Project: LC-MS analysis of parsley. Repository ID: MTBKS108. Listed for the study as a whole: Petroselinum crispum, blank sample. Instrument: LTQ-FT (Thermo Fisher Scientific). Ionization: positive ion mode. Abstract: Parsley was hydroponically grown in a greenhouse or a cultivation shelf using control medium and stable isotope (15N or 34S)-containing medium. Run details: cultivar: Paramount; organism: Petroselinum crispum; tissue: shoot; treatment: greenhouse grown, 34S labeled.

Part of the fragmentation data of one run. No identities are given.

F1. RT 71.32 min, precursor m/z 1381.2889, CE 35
strong (>30%): 1356.8860 1363.8972 1362.2129
medium (5-30%): 1287.5231

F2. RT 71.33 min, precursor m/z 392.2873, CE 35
strong (>30%): 148.9798 150.0098 279.9606 166.8875
medium (5-30%): 346.1432 167.8770 278.8615 360.9638 348.8061 332.9061 364.6658 351.0255 138.1531 240.0385

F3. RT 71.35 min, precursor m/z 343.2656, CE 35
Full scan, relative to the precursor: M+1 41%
strong (>30%): 325.2159

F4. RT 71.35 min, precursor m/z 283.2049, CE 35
strong (>30%): 265.1492 237.0779
medium (5-30%): 225.2194 209.1507 241.1318 223.1605 255.2410 173.1744 227.1974 159.0716 145.0476 247.2890 213.1698 191.1748

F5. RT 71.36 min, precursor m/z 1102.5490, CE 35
strong (>30%): 940.4581
medium (5-30%): 793.4551 922.4412 955.3594 973.4623 1084.1030 811.4974 1084.7909
weak (<5%): 904.4954 972.6923 865.6547 775.1007 1027.4094 775.7166

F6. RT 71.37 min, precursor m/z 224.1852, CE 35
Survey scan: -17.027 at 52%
strong (>30%): 182.8134 207.1024
medium (5-30%): 206.1140 208.0552 196.1252 178.1005
weak (<5%): 200.9481 209.0074

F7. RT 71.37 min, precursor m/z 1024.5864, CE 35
strong (>30%): 862.3535 896.7356 941.8175 890.9553 844.4761
medium (5-30%): 700.4199 732.8824 893.1321 373.9357 1006.1049 648.2004 875.3685

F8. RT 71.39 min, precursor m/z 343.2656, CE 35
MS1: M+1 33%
strong (>30%): 325.2141
weak (<5%): 307.3181 314.3300

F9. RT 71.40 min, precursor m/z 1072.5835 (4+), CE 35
strong (>30%): 1234.9695 1292.8584 909.5295 908.7653
medium (5-30%): 910.3910 778.5989 1235.9115 409.2268 1259.5364 844.9460 1236.5945 1301.4706 1263.1454 843.8983

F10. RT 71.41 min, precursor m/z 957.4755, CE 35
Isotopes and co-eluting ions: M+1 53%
strong (>30%): 795.3268
medium (5-30%): 706.4413 777.3600 672.2844 903.3481
weak (<5%): 921.3122 819.4486 939.2671

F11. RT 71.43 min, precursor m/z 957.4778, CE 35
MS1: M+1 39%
strong (>30%): 795.4320
medium (5-30%): 706.5819 777.3796 794.7448 921.5057 672.4554
weak (<5%): 705.9185 670.3146 819.4515 903.5995 885.3063 868.3696

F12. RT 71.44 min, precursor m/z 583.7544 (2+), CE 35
strong (>30%): 402.2302 403.2181
medium (5-30%): 565.2698 304.1648 555.3062 566.2938 539.2852 568.3649 280.1345 511.3273 510.2580 366.2236 521.3331 556.4760

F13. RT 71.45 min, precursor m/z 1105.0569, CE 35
strong (>30%): 942.3699 795.1111
medium (5-30%): 975.2880 1086.2751 795.7153 819.2817 654.9349 677.5380 957.4591 1050.3685 938.3899 813.3519 584.3341 924.4550

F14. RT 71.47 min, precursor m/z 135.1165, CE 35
strong (>30%): 106.9813
medium (5-30%): 92.9400 118.9388
weak (<5%): 78.9263

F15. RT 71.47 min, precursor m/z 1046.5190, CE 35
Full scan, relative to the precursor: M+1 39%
strong (>30%): 884.3569 1028.3356 866.3676 755.2607
medium (5-30%): 917.1609 737.3779 971.4415 310.1761 557.4652 1000.2299 683.3594 855.5288 489.4432 560.3480

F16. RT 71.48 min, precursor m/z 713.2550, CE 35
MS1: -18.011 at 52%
strong (>30%): 695.5834 291.2136 519.2048 694.4720 561.6743 341.0884 323.2099 652.8702 600.5380 679.5700 367.3149
medium (5-30%): 315.1539 489.2836 589.1242

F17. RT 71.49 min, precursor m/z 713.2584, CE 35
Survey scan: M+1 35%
strong (>30%): 695.4171 341.1480 600.6810 519.1049 653.4316 291.2426 550.9455 259.1911 681.3509
medium (5-30%): 293.9420 248.9249 468.1888 325.3229 597.6724

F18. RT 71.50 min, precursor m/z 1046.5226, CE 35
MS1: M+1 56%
strong (>30%): 884.2816 1028.4080 866.3142 917.4463
medium (5-30%): 755.4258 310.0158 899.5411 737.6920 883.6639 848.4126 1010.4376 971.5696 865.5580 557.3802

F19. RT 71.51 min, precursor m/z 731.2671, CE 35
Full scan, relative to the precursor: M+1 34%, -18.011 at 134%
strong (>30%): 713.1644 712.3233 695.2979 637.4185 270.2550 271.2866 568.7695 701.6259
medium (5-30%): 376.3422 655.9796 686.9618 361.3374 555.5631 633.2936

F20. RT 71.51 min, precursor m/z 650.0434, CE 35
strong (>30%): 437.3143 453.2350 425.3437 465.4029
medium (5-30%): 631.2886 549.2396 438.3498 521.0280 632.3388 519.9975 439.4630 426.1043 329.2469 615.3630

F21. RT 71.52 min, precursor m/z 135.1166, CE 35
strong (>30%): 106.9663
medium (5-30%): 92.9082 118.9512
weak (<5%): 79.0004

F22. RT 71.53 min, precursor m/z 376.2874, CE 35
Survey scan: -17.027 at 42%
strong (>30%): 358.2878 359.2822 341.2504
medium (5-30%): 290.3327 255.1380 288.2097 334.8892 330.1894 350.7964 292.2281 349.3828 283.2893 262.1167 326.8094

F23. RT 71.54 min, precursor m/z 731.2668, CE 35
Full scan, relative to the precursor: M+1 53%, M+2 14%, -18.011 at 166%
strong (>30%): 443.4340 366.3669 684.2680 310.9361 713.3350 390.2335 684.9381 581.3530 692.5637 588.5551 410.1176 329.2080 552.8098 682.3052

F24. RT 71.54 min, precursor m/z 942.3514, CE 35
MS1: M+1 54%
strong (>30%): 779.5577 780.5108 691.6025
medium (5-30%): 659.4368 822.4469 658.8246 804.6655 442.3646 810.0746 870.7554 600.0700 761.6479 673.6019 869.9250

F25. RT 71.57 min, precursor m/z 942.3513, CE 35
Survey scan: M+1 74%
strong (>30%): 780.4474
medium (5-30%): 779.7360 924.7263 658.5119 691.2176 346.1241 817.7383 316.8265 684.4279 763.6844 761.5286 853.3041 888.2455 745.5674

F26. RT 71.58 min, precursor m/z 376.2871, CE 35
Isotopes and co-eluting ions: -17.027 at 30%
strong (>30%): 358.2052 358.8683 348.1530
medium (5-30%): 242.1936 341.3401 366.9390 331.3713 202.1654 349.2202 327.1487 330.3470 325.0844 237.2975 364.0207

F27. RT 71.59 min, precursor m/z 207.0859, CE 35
strong (>30%): 189.0654 150.9812 176.0157 133.0925 145.0300
medium (5-30%): 128.8829 146.9767 177.0925 179.1141 88.9727 175.0259 192.0905 110.9428 165.0273

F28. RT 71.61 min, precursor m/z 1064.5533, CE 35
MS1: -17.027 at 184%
strong (>30%): 1048.5903 1030.3101
medium (5-30%): 1047.8727 962.4092 868.2491
weak (<5%): 886.6194 703.1603 850.2032 838.5001 396.7412 689.0687 955.2708 732.5397 739.3004

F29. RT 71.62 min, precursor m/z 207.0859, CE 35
strong (>30%): 189.0502 150.9432 176.0328 133.0504
medium (5-30%): 144.9461 177.1152 147.0535 129.0775 192.0434 88.9685 178.9777 175.0123 111.0424 164.9969

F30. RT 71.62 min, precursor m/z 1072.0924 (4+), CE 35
strong (>30%): 908.7125 1234.9131 909.8640 844.9755 1235.6249 1259.9971 1292.5061 1293.2341 910.6240
medium (5-30%): 943.4282 409.2573 1107.3861 781.3346 843.3831
